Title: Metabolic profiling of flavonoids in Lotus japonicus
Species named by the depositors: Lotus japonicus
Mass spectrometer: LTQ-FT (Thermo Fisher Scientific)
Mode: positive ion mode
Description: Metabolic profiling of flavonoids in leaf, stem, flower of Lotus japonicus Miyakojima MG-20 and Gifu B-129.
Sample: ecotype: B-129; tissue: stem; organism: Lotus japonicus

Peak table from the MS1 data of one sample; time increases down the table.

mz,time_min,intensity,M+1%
1075.5688,42.89,2.8e4,-
1135.5524,42.91,3.1e4,-
1261.1195,42.91,2.3e4,104
814.9659,42.92,2.2e4,-
810.3987,42.93,9.1e4,-
266.2324,42.95,4.6e4,-
490.1706,42.95,2.9e4,-
1256.4595,42.95,2.4e4,67
886.3412,42.96,6.1e4,-
975.5166,42.99,3.2e4,-
250.2078,42.99,3.8e4,-
271.1877,43.00,2.4e4,-
266.2324,43.05,4.9e4,-
235.1802,43.05,2.0e4,-
1139.6135,43.06,5.5e4,-
378.0350,43.06,6.2e4,-
1062.5473,43.06,5.7e4,63
1107.5585,43.06,2.0e4,-
811.9187,43.06,1.8e4,-
1119.5577,43.06,1.7e4,49
1101.6497,43.07,9.0e4,-
565.1186,43.09,4.9e4,-
967.3127,43.09,1.8e4,-
510.2537,43.10,2.2e4,-
736.3417,43.14,2.3e4,30
235.1804,43.14,1.8e4,-
562.3339,43.14,1.8e4,-
570.3225,43.15,1.9e4,-
1109.6627,43.15,1.6e4,-
989.3259,43.16,3.2e4,49
609.2684,43.16,1.8e4,-
271.1878,43.17,2.3e4,-
968.3470,43.19,9.0e4,-
842.3080,43.20,2.1e4,-
810.3968,43.21,9.4e4,-
1139.6122,43.21,2.7e4,-
249.2059,43.22,4.4e4,18
483.6727,43.22,1.8e4,52
969.3501,43.24,3.0e4,-
665.2816,43.24,1.9e4,-
